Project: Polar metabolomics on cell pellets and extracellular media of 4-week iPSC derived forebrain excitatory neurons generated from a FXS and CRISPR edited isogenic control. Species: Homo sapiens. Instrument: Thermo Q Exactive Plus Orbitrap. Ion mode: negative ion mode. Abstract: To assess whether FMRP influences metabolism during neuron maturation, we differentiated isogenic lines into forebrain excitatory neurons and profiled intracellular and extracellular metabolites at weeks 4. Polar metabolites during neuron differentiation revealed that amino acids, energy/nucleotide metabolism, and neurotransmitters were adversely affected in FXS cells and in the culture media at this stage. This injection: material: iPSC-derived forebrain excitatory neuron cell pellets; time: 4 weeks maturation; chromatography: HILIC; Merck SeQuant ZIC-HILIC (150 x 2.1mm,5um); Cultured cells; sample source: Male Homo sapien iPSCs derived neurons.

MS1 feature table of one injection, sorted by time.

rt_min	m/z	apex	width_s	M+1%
15.83	239.105	7.0e4	3	-
15.83	231.089	6.9e4	3	-
15.83	227.069	6.7e4	4	-
15.83	221.068	6.3e4	4	-
15.83	267.100	6.3e4	3	-
15.83	234.100	6.2e4	4	-
15.83	227.106	6.1e4	3	-
15.83	285.111	6.1e4	4	-
15.83	273.111	6.0e4	3	-
15.83	242.068	5.6e4	4	-
15.83	271.095	5.6e4	4	-
15.83	257.116	5.6e4	4	-
15.83	222.078	5.6e4	4	-
15.83	206.068	5.5e4	13	-
15.85	262.908	5.7e4	31	-
15.87	145.086	5.8e4	79	-
15.88	224.916	1.2e5	63	-
15.92	220.084	6.9e4	7	-
15.92	212.057	6.4e4	7	-
15.92	199.073	6.0e4	12	-
15.95	117.020	1.7e5	7	-
15.95	118.004	8.6e4	9	-
15.95	170.046	7.5e4	9	-
15.95	97.003	6.9e4	15	-
15.95	136.014	6.5e4	7	-
15.95	109.003	6.3e4	10	-
15.95	123.038	5.9e4	6	-
15.95	227.068	5.9e4	6	-
15.97	168.041	6.4e4	19	-
16.02	198.936	6.7e4	52	-
16.02	273.884	6.6e4	32	-
16.04	99.925	1.1e5	45	-
16.09	286.923	7.6e4	33	-
16.09	146.965	6.0e4	20	-
16.12	196.903	1.4e5	33	-
16.12	178.933	7.0e4	73	-
16.12	158.054	6.6e4	12	-
16.12	143.915	6.5e4	57	-
16.12	273.111	6.5e4	4	-
16.14	192.911	2.0e5	32	-
16.14	158.035	1.7e5	9	-
16.14	203.093	1.4e5	15	-
16.14	213.078	9.4e4	16	-
16.14	194.057	9.3e4	9	-
16.14	244.906	9.1e4	41	-
16.14	264.909	8.1e4	37	-
16.14	163.051	6.6e4	16	-
16.14	162.893	5.8e4	10	-
16.17	156.056	1.3e5	16	-
16.17	246.930	1.1e5	55	-
16.17	310.878	7.9e4	19	-
16.17	174.041	7.7e4	16	-
16.17	134.894	6.9e4	28	-
16.19	202.073	4.7e5	13	-
16.19	125.035	4.4e5	16	-
16.19	164.046	4.4e5	15	-
16.19	172.062	4.3e5	15	-
16.19	146.035	4.2e5	15	-
16.19	133.040	4.0e5	15	-
16.19	173.046	3.9e5	15	-
16.19	177.077	3.7e5	15	-
16.19	116.024	3.5e5	15	-
16.19	144.056	3.4e5	16	-
16.19	201.078	3.3e5	13	-
16.19	152.046	3.3e5	15	-
16.19	272.884	3.3e5	35	-
16.19	166.061	3.3e5	15	-
16.19	135.055	3.2e5	13	-
16.19	146.071	3.2e5	15	-
16.19	198.078	3.1e5	16	-
16.19	150.030	3.1e5	15	-
16.19	178.061	3.0e5	15	-
16.19	214.073	2.9e5	15	-
16.19	216.089	2.8e5	15	-
16.19	138.030	2.8e5	13	-
16.19	191.057	2.7e5	16	-
16.19	173.082	2.7e5	15	-
16.19	123.019	2.7e5	15	-
16.19	190.073	2.6e5	16	-
16.19	147.030	2.6e5	13	-
16.19	228.089	2.6e5	8	-
16.19	120.019	2.6e5	13	-
16.19	140.046	2.5e5	13	-
16.19	205.073	2.5e5	13	-
16.19	184.062	2.5e5	15	-
16.19	174.066	2.4e5	16	-
16.19	188.057	2.4e5	15	-
16.19	158.046	2.3e5	15	-
16.19	135.030	2.2e5	15	-
16.19	108.055	2.1e5	15	-
16.19	94.003	2.1e5	12	-
16.19	176.046	2.1e5	15	-
16.19	210.078	2.1e5	15	-
16.19	151.050	2.1e5	17	-
16.19	212.094	1.9e5	15	-
16.19	149.035	1.8e5	13	-
16.19	134.071	1.8e5	16	-
16.19	161.082	1.8e5	16	-
16.19	199.062	1.8e5	15	-
16.19	159.030	1.7e5	13	-
16.19	225.089	1.7e5	8	-
16.19	213.089	1.7e5	16	-
16.19	135.019	1.7e5	15	-
16.19	226.073	1.7e5	3	-
16.19	196.062	1.7e5	15	-
16.19	177.041	1.6e5	15	-
16.19	98.035	1.6e5	12	-
16.19	89.013	1.6e5	16	-
16.19	164.082	1.6e5	13	-
16.19	200.057	1.6e5	15	-
16.19	191.093	1.6e5	13	-
16.19	203.057	1.6e5	13	-
16.19	165.041	1.5e5	26	-
16.19	232.084	1.5e5	8	-
16.19	135.067	1.5e5	15	-
16.19	169.051	1.5e5	15	-
16.19	200.094	1.5e5	15	-
16.19	142.040	1.5e5	15	-
16.19	137.046	1.5e5	13	-
16.19	172.051	1.5e5	15	-
16.19	151.062	1.5e5	16	-
16.19	118.926	1.5e5	39	-
16.19	160.062	1.5e5	15	-
16.19	183.067	1.5e5	15	-
16.19	119.060	1.4e5	16	-
16.19	165.077	1.4e5	16	-
16.19	162.030	1.4e5	15	-
16.19	162.078	1.4e5	16	-
16.19	217.073	1.4e5	13	-
16.19	229.084	1.4e5	9	-
16.19	185.046	1.3e5	15	-
16.19	176.082	1.3e5	13	-
16.19	176.057	1.3e5	15	-
16.19	241.084	1.3e5	9	3
16.19	204.089	1.3e5	16	-
16.19	199.073	1.3e5	13	-
16.19	174.078	1.3e5	16	-
16.19	190.062	1.3e5	13	-
16.19	255.100	1.3e5	13	4
16.19	153.030	1.2e5	12	-
16.19	158.071	1.2e5	15	-
16.19	240.089	1.2e5	9	-
16.19	243.100	1.2e5	13	-
16.19	180.077	1.2e5	16	-
16.19	123.030	1.2e5	10	-
16.19	126.030	1.2e5	10	-
16.19	143.035	1.2e5	22	-
16.19	230.068	1.2e5	8	-
16.19	141.030	1.2e5	15	-
16.19	115.029	1.2e5	9	-
16.19	211.073	1.1e5	16	-
16.19	218.068	1.1e5	15	-
16.19	155.045	1.1e5	25	-
16.19	155.035	1.1e5	16	-
16.19	189.041	1.1e5	16	-
16.19	76.003	1.1e5	12	-
16.19	79.029	1.1e5	12	-
16.19	219.088	1.1e5	15	-
16.19	237.089	1.0e5	8	-
16.19	104.024	1.0e5	16	-
16.19	207.088	1.0e5	16	-
16.19	244.084	9.9e4	13	-
16.19	215.093	9.9e4	13	-
16.19	115.014	9.7e4	10	-
16.19	170.046	9.6e4	10	-
16.19	185.118	9.6e4	215	-
16.19	239.105	9.5e4	6	-
16.19	144.019	9.0e4	13	-
16.19	84.019	8.9e4	13	-
16.19	192.077	8.8e4	16	-
16.19	212.057	8.6e4	15	-
16.19	220.084	8.6e4	10	-
16.19	168.041	8.5e4	10	-
16.19	141.066	8.4e4	38	-
16.19	146.046	8.4e4	7	-
16.19	124.014	8.4e4	7	-
16.19	246.100	8.3e4	13	-
16.19	188.094	8.2e4	15	-
16.19	153.066	8.1e4	19	-
16.19	215.057	8.1e4	13	-
16.19	164.057	8.1e4	9	-
16.19	188.046	7.9e4	12	-
16.19	201.089	7.8e4	15	-
16.19	242.105	7.8e4	15	-
16.19	97.003	7.7e4	15	-
16.19	188.082	7.6e4	9	-
16.19	94.040	7.6e4	31	-
16.19	227.068	7.5e4	4	-
16.19	282.111	7.5e4	8	-
16.19	180.041	7.4e4	16	-
16.19	167.045	7.4e4	15	-
16.19	182.046	7.3e4	15	-
16.19	223.073	7.1e4	8	-
16.19	231.089	7.1e4	9	-
16.19	206.068	7.1e4	13	-
16.19	109.003	7.0e4	9	-
16.19	129.029	7.0e4	17	-
16.19	76.987	6.9e4	10	-
16.19	187.073	6.9e4	16	-
16.19	217.084	6.9e4	9	-
